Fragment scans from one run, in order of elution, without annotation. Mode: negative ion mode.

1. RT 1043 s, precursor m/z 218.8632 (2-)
142.8980 27
158.8929 20
159.8932 21
160.8416 100
170.9872 22
174.9897 77
178.9928 36
190.9924 23
198.9819 34
198.9997 46

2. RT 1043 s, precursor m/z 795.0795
60.9432 44
60.9466 47
213.0157 42
245.8268 24
742.9155 28
795.0784 100

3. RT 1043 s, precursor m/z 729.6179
60.9425 100
78.9581 86
84.9785 28
297.3244 27
401.2482 39
457.9505 36
636.4794 37
698.2145 33
701.9227 40
702.0535 63

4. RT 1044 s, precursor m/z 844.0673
60.9441 100
60.9473 84
624.1505 55

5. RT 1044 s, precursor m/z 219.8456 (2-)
129.8662 3
143.8980 2
158.8855 1
159.8937 3
160.8416 19
184.8763 1
201.8347 3
202.8873 1
218.1048 1
219.8455 100

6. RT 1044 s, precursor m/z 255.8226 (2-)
68.9947 1
112.9845 2
201.8342 2
215.5456 6
217.8502 2
219.8455 100
255.8217 2

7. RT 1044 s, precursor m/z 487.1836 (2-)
60.6431 8
60.8089 10
60.8121 10
73.0398 70
103.4077 6
215.5436 71
255.6195 6
259.1068 100
441.1241 7
487.1845 51

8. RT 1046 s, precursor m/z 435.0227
60.9469 1
152.9953 1
327.0070 2
347.0140 2
374.9892 1
395.0123 1
415.0211 2
435.0233 100

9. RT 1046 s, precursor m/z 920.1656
78.0753 41
219.0298 66
219.0544 100
920.1627 77

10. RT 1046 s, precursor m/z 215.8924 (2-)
60.5936 3
122.8938 2
125.8725 100
126.8807 8
127.8691 3
140.8982 2
155.8867 2
157.8626 29
170.8698 4
219.0434 7

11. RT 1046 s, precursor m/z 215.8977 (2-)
60.5460 2
60.8782 5
100.0771 2
115.9200 2
125.8725 100
126.8804 9
156.8944 3
157.8625 32
170.8705 3
197.1183 2

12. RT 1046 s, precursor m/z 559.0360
215.1855 13
215.2115 5
222.8254 1
256.1597 1
325.9308 1
539.0276 2
559.0356 100

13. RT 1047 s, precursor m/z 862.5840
197.8652 22
219.0602 100
246.1410 24
641.1506 25
695.6193 24
785.5383 30

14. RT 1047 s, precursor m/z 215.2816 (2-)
125.8724 100
126.8802 7
128.9955 5
153.1274 4
157.8626 29
166.9924 13
170.8707 5
182.8590 19
194.9872 19
219.0591 9

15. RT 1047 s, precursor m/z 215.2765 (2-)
125.8724 100
126.8805 10
128.9950 5
157.8627 30
166.9922 10
170.8707 5
182.8594 20
194.9877 21
195.0063 5
197.1186 5

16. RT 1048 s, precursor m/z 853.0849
60.9462 22
92.1244 8
118.0586 8
148.9807 9
167.0586 9
213.0149 18
241.9686 8
263.9363 9
701.7704 9
853.0898 100

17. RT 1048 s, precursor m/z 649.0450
60.9457 3
213.0143 2
301.7056 2
347.0122 2
367.0193 2
387.0280 2
435.0229 20
580.0491 3
629.0359 4
649.0461 100

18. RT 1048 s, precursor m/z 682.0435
60.9431 4
92.9945 3
143.0107 21
213.0144 40
229.0097 6
239.0116 6
407.0297 4
453.0338 100
650.0562 8
682.0422 46

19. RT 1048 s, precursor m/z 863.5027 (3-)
435.0176 89
552.7368 51
701.9163 100
1161.4028 59
1681.5626 47
2064.2456 53

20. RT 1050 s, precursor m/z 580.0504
215.1030 3
215.1398 3
215.1678 1
347.0319 1
367.0356 9
471.0305 1
491.0464 1
559.0349 1
560.0402 2
580.0504 100

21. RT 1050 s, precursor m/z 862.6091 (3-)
218.6283 100
434.0270 33
581.3506 28
847.4198 29
1362.0411 28
1467.5570 28
1763.3038 28
1801.3175 28
2214.3406 32

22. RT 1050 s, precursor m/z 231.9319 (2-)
99.9249 93
100.9328 38
115.9199 67
116.9277 53
127.8696 32
142.9437 32
143.9514 46
175.9415 100
186.9340 46
187.9417 66

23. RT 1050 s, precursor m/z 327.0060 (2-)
82.3364 2
116.1348 2
218.8697 3
218.8948 6
240.9888 2
266.9861 2
278.9849 2
286.9906 9
307.0004 24
327.0058 100

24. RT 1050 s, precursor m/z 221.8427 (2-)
121.0282 2
145.8983 2
160.8857 1
161.8934 2
162.8387 23
176.8366 4
186.8724 1
203.8317 3
218.8755 3
221.8425 100

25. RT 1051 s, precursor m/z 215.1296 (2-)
125.8725 100
126.8803 9
128.9952 6
157.8626 32
166.9920 14
182.8592 39
194.9876 24
197.1175 6
215.1284 8
219.0605 12

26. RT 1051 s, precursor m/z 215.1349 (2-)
60.9432 5
60.9467 5
125.8724 100
126.8803 8
128.9953 7
157.8625 32
166.9921 14
182.8591 29
194.9874 28
195.0060 6

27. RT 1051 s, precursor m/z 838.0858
78.9578 24
152.9956 29
218.0775 100
283.2647 31
293.9449 15
338.0545 16
548.0998 18
785.9306 16
823.3057 17
838.0886 84

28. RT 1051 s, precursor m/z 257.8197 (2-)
60.9439 1
99.9248 1
201.8344 1
203.8313 2
219.8454 45
221.8424 100
257.8195 3

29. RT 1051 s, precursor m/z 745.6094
60.9414 37
78.9580 49
101.0841 15
144.8412 16
152.9949 75
279.1432 18
281.2494 100
702.0634 23
731.8876 18

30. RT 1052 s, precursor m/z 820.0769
60.9489 16
215.0010 100
483.0364 7
660.8355 7
820.0818 55

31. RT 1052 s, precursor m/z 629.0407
60.9449 1
60.9480 2
200.8734 1
251.1551 1
327.0074 1
416.0251 1
501.0154 2
521.0167 1
609.0310 3
629.0395 100

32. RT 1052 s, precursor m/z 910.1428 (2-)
79.8613 16
91.1698 15
189.8393 16
197.3918 16
203.7131 15
217.5646 100
267.2448 17
448.6445 18
485.1855 17
728.2549 19

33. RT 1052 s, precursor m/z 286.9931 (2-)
60.9445 6
73.0392 3
166.7368 2
178.9928 2
216.9897 3
226.9911 3
236.9949 7
246.9982 7
266.9837 21
286.9923 100

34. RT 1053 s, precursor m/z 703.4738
60.9417 37
68.9985 15
78.9580 89
88.0344 17
152.9949 18
239.2392 92
375.2300 100
393.2435 26
445.0695 16
683.2728 16

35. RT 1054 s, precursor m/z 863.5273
60.9455 87
213.0147 43
301.7037 100
701.8053 35
744.4908 31

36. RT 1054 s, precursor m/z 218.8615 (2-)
60.9457 28
142.8979 40
158.8933 50
160.8415 100
170.9877 32
174.9900 70
178.9920 44
186.8882 32
198.9808 49
199.0009 48

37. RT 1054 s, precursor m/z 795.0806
55.9503 17
126.1509 14
208.0388 15
217.2484 100
256.9690 14
321.0112 14
445.4612 14
622.1634 15
627.5601 16
795.0781 78

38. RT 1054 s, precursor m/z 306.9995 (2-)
60.6613 4
96.9592 4
116.9941 3
217.2392 15
236.9944 3
240.9892 3
247.0000 4
266.9843 12
286.9920 28
306.9996 100

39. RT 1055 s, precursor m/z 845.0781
60.9441 66
60.9473 41
73.0148 21
492.9893 28
701.9527 39
845.0748 100

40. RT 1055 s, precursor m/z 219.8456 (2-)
129.8665 2
143.8985 2
158.8851 2
159.8934 4
160.8416 14
187.8882 1
201.8351 2
202.8873 1
215.5576 3
219.8456 100

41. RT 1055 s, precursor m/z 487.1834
73.0397 56
85.0400 5
85.0508 6
171.8469 6
173.0574 10
187.9405 11
218.1155 33
259.1070 100
487.1842 60

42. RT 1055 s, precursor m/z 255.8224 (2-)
68.9947 1
112.9850 3
161.8891 1
201.8354 1
217.8499 2
218.1056 3
219.8455 100
255.8228 1

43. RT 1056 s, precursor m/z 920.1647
215.8865 100
215.9126 68
216.9882 18
301.7068 33
424.8269 18
609.6037 16
920.1696 40

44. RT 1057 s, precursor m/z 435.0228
152.9951 1
218.9541 1
307.0027 1
327.0063 3
347.0118 2
367.0195 1
395.0088 1
415.0221 3
435.0233 100

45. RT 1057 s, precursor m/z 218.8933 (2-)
142.8976 39
158.8929 48
160.8416 100
170.9868 34
174.9895 65
178.9929 36
198.9805 43
198.9994 38
215.1913 42
215.2176 85

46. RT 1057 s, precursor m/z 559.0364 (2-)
60.9462 4
63.5016 1
111.3066 1
293.5138 1
326.6013 1
404.1415 1
519.0158 2
539.0290 3
540.5354 1
559.0359 100

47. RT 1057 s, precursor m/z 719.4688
60.9432 30
72.9378 16
72.9424 16
78.9582 61
152.9956 70
200.9125 17
253.2544 16
255.2334 100
702.4573 28
702.5748 20

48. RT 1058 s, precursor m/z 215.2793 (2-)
125.8725 100
126.8805 6
157.8625 32
166.9922 10
170.8699 4
182.8596 29
194.9876 16
195.0068 3
219.0528 6
219.0770 3

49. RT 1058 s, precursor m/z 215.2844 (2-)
125.8725 100
126.8799 9
128.9952 5
157.8625 32
166.9921 10
170.8706 6
182.8591 32
194.9877 18
195.0063 4
219.3534 9

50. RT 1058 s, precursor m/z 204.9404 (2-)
125.8724 25
146.8982 2
157.8625 6
160.8416 8
161.8494 7
162.8930 100
164.9964 2
185.0021 2
204.9404 29
219.3391 2

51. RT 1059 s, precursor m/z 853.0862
60.9427 8
60.9461 17
82.9649 9
213.0153 16
232.1155 7
274.2302 8
291.0237 8
701.9799 10
853.0886 100

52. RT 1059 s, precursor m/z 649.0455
60.9439 2
60.9469 2
213.0146 3
301.7076 2
347.0136 2
387.0258 2
435.0234 22
580.0508 2
629.0439 3
649.0461 100

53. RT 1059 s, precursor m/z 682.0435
60.9437 5
60.9471 5
143.0108 21
207.1388 3
213.0146 38
229.0098 7
239.0108 5
453.0331 100
650.0529 7
682.0451 52

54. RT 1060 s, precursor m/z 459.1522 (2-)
60.7867 8
204.2263 4
215.6967 12
215.7217 32
245.0912 100
301.6605 7
353.7734 4
358.9960 4
418.9889 5
459.1526 27

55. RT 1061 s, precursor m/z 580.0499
367.0361 8
471.0251 1
491.0475 2
559.0356 2
560.0437 2
580.0501 100

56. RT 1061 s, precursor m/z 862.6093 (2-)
60.5909 24
60.5938 39
119.9406 19
135.5795 22
213.0131 29
219.0660 100
275.5829 20
405.0995 19

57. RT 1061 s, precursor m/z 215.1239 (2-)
125.8724 100
126.8800 8
128.9950 7
157.8625 29
159.0422 5
166.9920 14
182.8594 56
194.9872 21
195.0064 5
219.0676 5

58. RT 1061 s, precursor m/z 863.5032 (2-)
60.9392 60
60.9421 99
71.0168 46
169.8819 56
213.0144 100
250.0311 48
701.5665 87
768.1111 52

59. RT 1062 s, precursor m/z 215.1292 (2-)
125.8725 100
126.8807 7
128.9952 6
157.8626 31
166.9924 14
182.8594 59
194.9877 20
195.0066 5
215.1292 7
219.0650 11

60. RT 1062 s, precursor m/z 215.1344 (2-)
60.9435 5
125.8725 100
126.8799 5
128.9948 6
157.8624 26
159.0422 4
166.9922 12
182.8594 43
194.9872 25
195.0064 4

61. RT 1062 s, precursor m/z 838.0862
78.9581 26
152.9950 40
216.9859 100
283.2655 41
284.2694 30
364.2663 15
372.2715 15
762.2676 16
798.6371 15
838.0815 71

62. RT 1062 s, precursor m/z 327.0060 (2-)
60.9515 4
124.0431 2
258.9973 2
278.7147 1
278.9872 2
284.6249 2
286.9913 9
307.0014 22
325.0105 2
327.0053 100

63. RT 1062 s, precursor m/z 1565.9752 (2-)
418.8727 95
1446.8286 100

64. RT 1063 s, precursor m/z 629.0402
60.9461 1
345.2373 1
416.0273 1
461.0074 1
481.0091 1
501.0158 1
503.7449 1
521.0211 1
609.0338 2
629.0396 100

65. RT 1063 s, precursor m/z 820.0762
138.1384 11
219.0689 50
269.2501 20
409.9748 11
521.1685 11
820.0754 100

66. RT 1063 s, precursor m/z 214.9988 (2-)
125.8724 100
126.8801 6
128.9949 9
157.8627 32
159.0425 7
166.9926 19
182.8594 89
194.9871 29
195.0058 6
219.0629 10

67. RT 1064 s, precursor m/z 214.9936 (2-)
125.8725 100
128.9944 8
157.8626 29
159.0425 7
166.9926 20
182.8593 86
194.9876 29
195.0057 8
214.9933 50
219.0669 17

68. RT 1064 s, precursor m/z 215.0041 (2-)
125.8725 100
126.8808 8
128.9951 7
157.8623 28
159.0425 6
166.9928 14
182.8597 61
194.9871 25
195.0064 5
219.0578 11

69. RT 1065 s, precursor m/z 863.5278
60.9440 56
60.9468 93
159.0640 51
213.0128 100
301.7101 84
702.0923 64

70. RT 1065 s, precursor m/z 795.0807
56.9438 20
213.0143 24
218.9540 39
218.9785 44
302.2298 20
320.9392 20
795.0812 100

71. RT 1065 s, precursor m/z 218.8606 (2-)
142.8976 59
157.8849 38
158.8938 73
159.8942 40
160.8414 100
170.9870 47
174.9894 89
178.9922 57
198.9825 66
198.9999 53

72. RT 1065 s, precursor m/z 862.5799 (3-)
181.1618 72
277.4312 88
427.3536 80
536.3497 87
701.4978 100

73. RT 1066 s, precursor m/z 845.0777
60.9027 32
60.9438 47
273.8723 28
335.3737 27
408.8997 29
531.5774 27
638.9537 30
701.2317 58
845.0739 100

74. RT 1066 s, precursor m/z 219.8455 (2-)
129.8666 3
143.8983 2
158.8853 1
159.8937 3
160.8415 10
184.8760 1
187.8887 1
201.8345 3
202.8873 1
219.8455 100

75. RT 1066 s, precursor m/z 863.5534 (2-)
60.9454 100
88.8807 38
133.6396 42
147.2176 42
213.0135 56
239.8979 41
301.7061 75
607.4701 43
701.8591 66
755.6140 49

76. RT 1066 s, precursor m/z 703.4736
60.9414 37
78.9581 96
100.8967 16
128.0418 12
152.9958 14
234.1318 15
239.2383 76
283.0262 13
375.2308 100
701.8234 26

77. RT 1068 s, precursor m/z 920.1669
136.0963 50
774.8562 53
867.7930 69
879.0575 60
920.1660 100

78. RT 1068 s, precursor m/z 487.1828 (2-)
50.2225 8
53.8134 8
60.7680 13
73.0398 73
215.8782 17
215.9045 65
259.1068 100
301.7108 12
446.9986 8
487.1823 62

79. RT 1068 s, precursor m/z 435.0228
152.9950 2
218.8891 2
307.0001 1
327.0066 2
347.0125 2
395.0056 1
415.0187 2
435.0233 100

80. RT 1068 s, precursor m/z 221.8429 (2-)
99.9249 1
145.8985 2
160.8857 1
161.8942 3
162.8387 13
176.8363 1
203.8323 3
204.8840 1
217.2510 3
221.8426 100

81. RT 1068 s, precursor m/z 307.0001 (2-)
60.6609 4
217.2254 4
217.2507 10
238.9917 3
240.9899 3
247.0000 3
261.8935 3
266.9885 9
286.9918 28
306.9999 100

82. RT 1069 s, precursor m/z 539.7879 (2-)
60.8773 13
60.8805 15
102.9478 16
146.9378 35
174.8782 14
190.9281 17
215.1895 12
215.2142 100
236.8797 13
280.8693 12

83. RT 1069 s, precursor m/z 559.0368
81.9894 1
205.8428 1
219.0614 7
317.9882 2
471.6646 1
539.0275 2
559.0361 100

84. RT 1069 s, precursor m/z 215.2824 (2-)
125.8725 100
126.8796 7
128.9950 4
157.8628 31
159.0420 3
166.9926 8
170.8712 3
182.8595 32
194.9876 13
219.0678 6

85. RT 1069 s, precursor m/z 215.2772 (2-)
125.8725 100
126.8804 8
128.9948 4
157.8625 31
159.0421 4
166.9924 8
170.8703 5
182.8593 37
194.9870 12
219.0680 5

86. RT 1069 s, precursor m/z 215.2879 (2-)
60.5907 3
125.8724 100
126.8802 7
157.8626 31
159.0422 4
166.9922 9
170.8698 5
182.8597 36
194.9876 15
219.0477 8

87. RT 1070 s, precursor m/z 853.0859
60.9453 22
213.0164 17
701.8787 12
853.0872 100

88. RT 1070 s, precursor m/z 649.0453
60.9446 3
213.0147 3
301.7045 2
347.0129 2
367.0192 2
434.0276 2
435.0222 19
580.0463 2
629.0376 3
649.0458 100

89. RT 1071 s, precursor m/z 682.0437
60.9462 6
143.0108 20
213.0144 44
229.0098 5
239.0117 6
367.0248 4
407.0308 3
453.0337 100
650.0471 7
682.0420 56

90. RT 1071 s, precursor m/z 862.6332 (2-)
60.9416 100
167.7240 41
198.4022 39
213.0143 85
244.3583 30
253.9420 32
468.9457 34
773.8577 41

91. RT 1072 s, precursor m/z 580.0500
88.1255 1
303.0152 1
367.0359 9
471.0248 1
491.0459 2
511.0539 1
540.0389 1
559.0389 1
560.0429 2
580.0501 100

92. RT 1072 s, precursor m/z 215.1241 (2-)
122.8932 6
125.8725 100
126.8801 9
128.9947 6
157.8624 30
166.9926 9
170.8703 5
182.8595 56
194.9878 19
217.5466 8

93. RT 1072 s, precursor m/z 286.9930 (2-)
60.9430 4
60.9463 4
69.2155 2
216.9880 2
226.9932 4
236.9959 4
246.9990 7
266.9837 19
286.9923 100
305.0034 4

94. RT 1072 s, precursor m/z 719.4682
60.9405 32
65.0823 14
78.9582 40
152.9955 59
255.2336 100
281.2483 17
375.1402 14
418.7776 14
419.3854 15
702.0934 24

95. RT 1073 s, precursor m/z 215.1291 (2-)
60.9439 6
125.8724 100
126.8805 8
128.9953 5
157.8624 32
166.9926 11
182.8593 54
194.9876 19
195.0062 5
215.1290 8

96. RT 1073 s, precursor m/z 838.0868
59.9340 15
78.9581 24
152.9957 37
186.2140 19
218.1140 100
283.2653 49
284.2664 19
329.2458 15
397.6526 22
838.0891 82

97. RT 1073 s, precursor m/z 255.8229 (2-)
68.9947 1
112.9846 4
201.8343 2
217.8497 2
218.0759 2
219.8455 100
255.8209 2

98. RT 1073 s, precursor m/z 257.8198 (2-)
203.8316 2
216.9697 4
219.8454 47
221.8425 100
257.8187 2

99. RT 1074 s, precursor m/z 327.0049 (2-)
60.6757 3
216.9656 12
239.0117 2
240.9911 2
260.2843 2
266.9859 2
286.9921 10
307.0003 27
327.0055 100
329.3226 2

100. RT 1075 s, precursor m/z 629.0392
60.9447 2
60.9478 1
223.1521 1
274.0670 1
292.7917 1
317.0605 1
461.0050 1
521.0240 2
609.0350 2
629.0392 100

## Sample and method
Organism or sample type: Danio rerio
Mass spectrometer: Thermo Q Exactive HF-X Orbitrap
Material: muscle
Time: 4 weeks
Genotype: wild type
Method: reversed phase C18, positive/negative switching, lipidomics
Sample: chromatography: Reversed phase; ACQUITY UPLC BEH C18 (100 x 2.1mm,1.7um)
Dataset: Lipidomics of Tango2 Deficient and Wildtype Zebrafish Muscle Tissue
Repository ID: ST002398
